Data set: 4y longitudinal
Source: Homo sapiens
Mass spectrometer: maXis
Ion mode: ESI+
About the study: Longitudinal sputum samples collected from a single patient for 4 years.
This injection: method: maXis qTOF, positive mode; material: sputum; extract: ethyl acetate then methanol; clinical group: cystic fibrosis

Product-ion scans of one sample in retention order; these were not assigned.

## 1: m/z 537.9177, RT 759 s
128.958 (27), 129.988 (98), 158.967 (41), 197.973 (31), 200.953 (100), 226.952 (46), 258.220 (28), 265.967 (46), 292.901 (26), 319.121 (26)

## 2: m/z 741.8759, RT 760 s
158.968 (52), 200.955 (46), 226.954 (100), 242.926 (36), 265.966 (71), 336.931 (49), 362.928 (60), 401.956 (52), 404.918 (67), 584.832 (29)

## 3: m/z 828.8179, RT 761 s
158.967 (53), 164.146 (46), 197.984 (53), 226.950 (100), 420.891 (55), 430.919 (58), 488.877 (55), 566.891 (47), 626.856 (50), 692.840 (45)

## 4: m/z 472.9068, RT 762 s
130.988 (18), 135.005 (100), 144.078 (25), 158.963 (21), 197.970 (31), 200.954 (51), 266.963 (18), 295.202 (17), 430.135 (17), 471.354 (17)

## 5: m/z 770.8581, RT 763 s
158.965 (10), 164.010 (19), 184.074 (18), 226.954 (100), 227.952 (11), 294.942 (26), 362.929 (72), 430.918 (25), 498.902 (13), 768.563 (10)

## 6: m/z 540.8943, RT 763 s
129.989 (40), 132.993 (20), 135.004 (37), 158.964 (34), 200.956 (100), 226.956 (43), 309.213 (22), 310.937 (24), 356.855 (21), 538.591 (70)

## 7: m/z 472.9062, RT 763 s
123.042 (28), 129.989 (61), 134.014 (29), 135.003 (71), 137.061 (43), 158.965 (41), 200.952 (100), 270.974 (28), 291.235 (33), 471.327 (44)

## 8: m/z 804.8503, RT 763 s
226.953 (100), 242.936 (23), 333.963 (27), 362.934 (36), 430.911 (25), 460.943 (21), 566.896 (29), 608.870 (24), 670.609 (43), 694.821 (24)

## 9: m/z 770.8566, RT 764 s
158.965 (13), 184.078 (20), 226.953 (100), 294.143 (6), 294.947 (17), 296.941 (7), 362.929 (42), 430.920 (36), 431.916 (6), 498.903 (6)

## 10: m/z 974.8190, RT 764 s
226.951 (67), 362.928 (81), 430.916 (100), 498.907 (60), 566.896 (69), 567.895 (23), 630.616 (39), 631.618 (27), 634.880 (29), 702.864 (22)

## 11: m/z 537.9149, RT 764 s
129.990 (42), 130.993 (45), 158.968 (35), 197.977 (33), 200.954 (100), 226.253 (26), 226.950 (47), 264.261 (31), 265.962 (43), 268.298 (22)

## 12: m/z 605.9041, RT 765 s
129.988 (22), 158.963 (19), 197.977 (28), 200.953 (100), 201.958 (20), 226.953 (55), 265.963 (61), 310.941 (17), 319.001 (16), 340.905 (16)

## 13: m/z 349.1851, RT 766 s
171.096 (13), 172.983 (14), 217.047 (10), 276.195 (4), 349.184 (100)

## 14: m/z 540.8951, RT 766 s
135.004 (44), 151.035 (17), 158.966 (39), 176.974 (19), 200.954 (100), 226.956 (39), 282.314 (22), 286.311 (22), 362.922 (21), 538.597 (41)

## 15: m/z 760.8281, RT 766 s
184.070 (23), 226.950 (100), 253.150 (26), 420.885 (32), 430.920 (56), 498.901 (27), 540.889 (25), 556.859 (39), 624.859 (28), 647.011 (25)

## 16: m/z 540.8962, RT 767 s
129.987 (27), 135.005 (29), 159.966 (13), 200.953 (100), 203.017 (17), 226.954 (19), 270.982 (14), 286.307 (20), 520.578 (16), 538.595 (19)

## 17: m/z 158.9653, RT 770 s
104.047 (46), 115.055 (38), 130.063 (40), 135.053 (46), 136.998 (22), 145.078 (70), 146.084 (100)

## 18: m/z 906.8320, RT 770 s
125.019 (14), 226.952 (72), 362.932 (38), 430.920 (100), 498.904 (55), 566.894 (37), 621.560 (13), 634.872 (27), 682.314 (13), 881.823 (13)

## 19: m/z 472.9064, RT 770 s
97.067 (41), 129.987 (93), 132.987 (40), 135.005 (100), 137.059 (39), 163.034 (42), 170.157 (46), 171.002 (45), 200.958 (93), 312.047 (52)

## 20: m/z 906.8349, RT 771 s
158.966 (22), 226.953 (85), 294.941 (21), 362.927 (84), 430.916 (100), 431.928 (18), 498.906 (73), 566.895 (58), 634.861 (19), 634.894 (32)

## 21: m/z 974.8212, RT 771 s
158.966 (24), 226.951 (36), 362.926 (32), 430.917 (100), 431.923 (21), 498.903 (47), 566.896 (76), 630.630 (17), 634.879 (32), 702.867 (28)

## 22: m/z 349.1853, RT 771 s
184.073 (8), 188.126 (19), 189.138 (21), 300.232 (26), 330.274 (24), 342.855 (20), 347.255 (25), 349.187 (100)

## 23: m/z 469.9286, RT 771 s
129.987 (100), 158.966 (55), 175.073 (37), 197.979 (43), 220.033 (37), 226.955 (31), 273.193 (31), 287.086 (33), 349.896 (25), 353.120 (26)

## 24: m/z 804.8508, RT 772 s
120.989 (52), 158.966 (53), 226.951 (100), 265.969 (93), 362.927 (53), 430.920 (84), 495.157 (56), 498.898 (65), 634.899 (80), 802.591 (59)

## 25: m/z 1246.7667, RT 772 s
159.045 (42), 226.951 (100), 362.934 (50), 591.488 (28), 893.534 (30), 941.284 (28), 1099.718 (45), 1110.695 (27), 1143.258 (30), 1149.794 (36)

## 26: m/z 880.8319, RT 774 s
158.969 (54), 226.954 (100), 265.966 (43), 362.925 (88), 404.915 (65), 469.919 (49), 472.903 (78), 474.942 (43), 540.899 (84), 608.890 (42)

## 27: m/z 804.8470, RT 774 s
226.955 (100), 362.927 (34), 430.919 (39), 465.232 (29), 542.902 (27), 583.384 (25), 598.863 (27), 600.945 (27), 671.528 (27), 750.740 (27)

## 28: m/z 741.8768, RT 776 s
158.963 (59), 184.073 (41), 200.954 (100), 226.953 (82), 265.961 (77), 336.930 (84), 362.928 (33), 401.947 (26), 404.914 (72), 503.884 (23)

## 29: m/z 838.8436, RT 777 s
226.954 (91), 294.941 (29), 362.928 (72), 363.932 (16), 430.918 (100), 431.916 (10), 498.903 (40), 566.898 (14), 598.849 (9), 768.589 (9)

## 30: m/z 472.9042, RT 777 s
129.988 (36), 135.003 (100), 200.955 (73), 230.067 (36), 243.939 (35), 291.153 (38), 352.885 (33), 398.869 (33), 470.396 (31), 471.340 (29)

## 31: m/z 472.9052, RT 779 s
129.989 (34), 132.987 (32), 135.005 (76), 158.968 (60), 200.954 (100), 207.101 (40), 270.994 (36), 273.210 (35), 279.093 (33), 339.195 (32)

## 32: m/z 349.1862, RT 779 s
182.946 (54), 184.154 (13), 238.038 (50), 263.898 (5), 305.160 (38), 320.175 (42), 347.184 (49), 347.210 (37), 349.184 (100)

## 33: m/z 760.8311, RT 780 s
184.075 (46), 226.953 (100), 294.942 (39), 352.896 (40), 420.891 (91), 430.921 (53), 474.948 (30), 488.877 (61), 490.872 (54), 556.895 (45)

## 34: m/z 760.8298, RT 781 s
158.967 (100), 184.074 (51), 216.927 (39), 226.954 (59), 336.925 (44), 352.900 (77), 362.928 (38), 420.892 (36), 422.893 (35), 430.923 (45)

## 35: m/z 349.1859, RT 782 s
118.968 (26), 146.933 (26), 185.117 (4), 228.043 (23), 232.061 (18), 309.903 (14), 335.142 (28), 349.185 (100)

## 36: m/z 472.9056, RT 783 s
129.986 (50), 135.004 (100), 158.969 (38), 159.966 (39), 181.096 (31), 195.007 (32), 200.953 (100), 313.867 (29), 344.264 (32), 471.329 (32)

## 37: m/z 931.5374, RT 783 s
134.998 (24), 158.961 (28), 174.936 (23), 226.952 (100), 227.956 (24), 265.963 (32), 336.930 (21), 557.868 (24), 742.762 (24), 931.539 (32)

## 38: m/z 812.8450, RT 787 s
150.130 (36), 184.073 (32), 208.000 (63), 226.953 (82), 362.927 (36), 472.907 (60), 498.911 (36), 540.896 (47), 608.889 (48), 810.603 (100)

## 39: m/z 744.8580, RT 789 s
184.075 (63), 200.953 (36), 226.954 (88), 336.934 (49), 362.931 (28), 404.919 (66), 472.906 (100), 540.892 (41), 605.546 (29), 608.873 (34)

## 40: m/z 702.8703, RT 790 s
158.964 (11), 226.954 (100), 227.957 (6), 294.942 (12), 362.929 (35), 430.918 (14)

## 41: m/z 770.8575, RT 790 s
158.965 (13), 164.009 (5), 184.075 (34), 226.954 (100), 294.939 (13), 362.930 (56), 363.930 (7), 430.917 (34), 767.583 (8), 768.592 (5)

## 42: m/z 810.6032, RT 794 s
158.961 (22), 184.075 (100), 207.998 (55), 226.951 (45), 605.544 (28), 751.525 (34), 768.534 (21), 773.524 (25), 808.593 (26), 810.608 (87)

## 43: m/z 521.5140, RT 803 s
390.808 (74), 404.832 (71), 424.478 (60), 433.721 (65), 448.850 (73), 451.324 (68), 464.797 (70), 481.004 (69), 482.306 (84), 498.509 (100)

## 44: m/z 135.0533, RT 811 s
67.086 (10), 91.051 (21), 106.069 (21), 116.934 (47), 119.072 (14), 120.081 (68), 121.089 (100), 122.099 (27), 132.077 (11)

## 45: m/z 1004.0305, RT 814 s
226.118 (59), 775.607 (45), 839.618 (60), 840.212 (35), 841.678 (64), 847.629 (35), 874.022 (34), 910.641 (45), 944.003 (100), 945.001 (50)

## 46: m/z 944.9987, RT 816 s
107.969 (44), 136.063 (75), 463.361 (66), 517.276 (69), 815.651 (41), 835.062 (44), 843.012 (55), 844.573 (61), 927.759 (37), 945.000 (100)

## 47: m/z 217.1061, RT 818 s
153.070 (31), 158.927 (31), 164.928 (30), 171.961 (43), 181.954 (35), 191.943 (100), 195.925 (31), 199.997 (53), 206.917 (34), 209.957 (62)

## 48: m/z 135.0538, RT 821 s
91.059 (30), 97.961 (55), 103.067 (44), 104.909 (38), 106.068 (100), 116.926 (39), 120.086 (36), 120.941 (40), 121.088 (77), 122.089 (36)

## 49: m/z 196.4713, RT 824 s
113.939 (24), 126.931 (20), 134.942 (15), 138.065 (21), 138.958 (37), 144.930 (15), 156.965 (75), 162.966 (21), 174.973 (100), 180.954 (16)

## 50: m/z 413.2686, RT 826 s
288.835 (38), 318.848 (52), 328.923 (34), 332.858 (40), 334.859 (56), 336.874 (38), 351.883 (37), 352.874 (66), 368.891 (56), 370.887 (100)

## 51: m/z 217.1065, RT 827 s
101.951 (62), 122.016 (62), 161.903 (58), 174.079 (58), 188.132 (62), 191.948 (65), 194.951 (67), 195.967 (60), 199.999 (100), 200.946 (71)

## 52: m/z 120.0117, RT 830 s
97.995 (58), 103.055 (28), 106.067 (100), 107.071 (40)

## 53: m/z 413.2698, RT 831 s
145.016 (27), 292.908 (31), 316.850 (56), 324.850 (26), 334.931 (29), 347.358 (30), 351.368 (26), 352.879 (69), 368.891 (29), 370.884 (100)

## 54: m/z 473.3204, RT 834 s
200.064 (46), 303.836 (45), 319.844 (43), 365.828 (42), 367.906 (49), 370.974 (46), 378.819 (47), 406.993 (44), 411.365 (46), 473.324 (100)

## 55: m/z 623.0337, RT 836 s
288.947 (86), 290.010 (81), 371.365 (86), 393.974 (85), 430.358 (89), 443.834 (99), 494.436 (100), 515.386 (94), 532.757 (90), 572.771 (89)

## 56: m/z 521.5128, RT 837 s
278.897 (60), 378.831 (59), 386.845 (58), 395.489 (71), 404.482 (59), 409.362 (90), 424.314 (62), 439.838 (62), 460.277 (64), 480.487 (100)
